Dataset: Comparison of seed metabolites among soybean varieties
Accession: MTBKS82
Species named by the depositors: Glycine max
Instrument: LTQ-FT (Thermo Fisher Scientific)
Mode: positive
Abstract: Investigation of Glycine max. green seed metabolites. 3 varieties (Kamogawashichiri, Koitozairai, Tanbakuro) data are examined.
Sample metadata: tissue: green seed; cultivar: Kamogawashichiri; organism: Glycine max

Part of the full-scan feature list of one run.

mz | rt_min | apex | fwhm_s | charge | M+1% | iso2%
727.346 | 25.90 | 2.7e4 | 11 | 2 | 79 | -
1453.651 | 25.90 | 1.3e4 | 11 | - | - | -
698.325 | 26.09 | 4.6e4 | 11 | 2 | 62 | -
1395.646 | 26.09 | 2.8e4 | 11 | 1 | 98 | -
1396.147 | 26.09 | 1.6e4 | 11 | 2 | 172 | -
975.518 | 26.09 | 1.6e4 | 14 | 1 | 63 | 25
719.331 | 26.18 | 3.9e4 | 11 | 2 | 74 | -
1107.517 | 26.18 | 3.4e4 | 11 | 1 | 70 | -
929.510 | 26.18 | 1.7e4 | 11 | 1 | 42 | -
609.281 | 26.27 | 3.5e4 | 268 | - | - | -
666.318 | 26.27 | 1.8e4 | 11 | 2 | 67 | -
810.416 | 26.40 | 1.9e4 | 231 | - | - | -
235.180 | 26.40 | 1.6e4 | 113 | - | - | -
265.143 | 26.45 | 1.6e4 | 11 | - | - | -
1379.651 | 26.45 | 9.7e3 | 11 | - | - | -
1231.613 | 26.62 | 3.8e4 | 11 | 1 | 63 | -
616.310 | 26.62 | 2.1e4 | 11 | 2 | 63 | -
975.518 | 26.71 | 1.6e4 | 11 | 1 | 65 | -
665.310 | 26.80 | 1.2e4 | 8 | 2 | 50 | -
646.302 | 26.89 | 2.1e4 | 11 | 2 | 67 | -
1233.591 | 26.89 | 1.5e4 | 19 | 1 | 77 | 23
1118.724 | 26.98 | 1.6e4 | 232 | 1 | 60 | 23
810.918 | 26.98 | 1.5e4 | 240 | 2 | 49 | -
610.284 | 26.98 | 8.7e3 | 268 | 1 | 17 | -
1317.615 | 27.12 | 2.6e4 | 11 | 1 | 78 | 31
659.310 | 27.12 | 2.4e4 | 14 | 2 | 79 | -
235.180 | 27.21 | 1.5e4 | 35 | - | - | -
380.032 | 27.30 | 1.1e4 | 110 | - | - | -
1159.575 | 27.34 | 1.1e4 | 8 | 2 | 136 | -
1085.555 | 27.39 | 5.5e4 | 13 | 1 | 56 | 18
1233.592 | 27.39 | 3.6e4 | 13 | 1 | 65 | 22
617.299 | 27.39 | 1.8e4 | 13 | 2 | 69 | -
719.331 | 27.61 | 4.7e4 | 26 | 2 | 75 | -
975.518 | 27.61 | 1.9e4 | 21 | 1 | 64 | 25
1437.660 | 27.65 | 6.7e4 | 18 | 1 | 94 | 33
1438.162 | 27.69 | 5.3e4 | 16 | 2 | 118 | -
1437.807 | 27.69 | 9.9e3 | 16 | 2 | 105 | -
1437.600 | 27.69 | 9.7e3 | 18 | 1 | 102 | -
1437.742 | 27.69 | 9.5e3 | 13 | 1 | 81 | -
1437.516 | 27.69 | 8.7e3 | 16 | 1 | 98 | 30
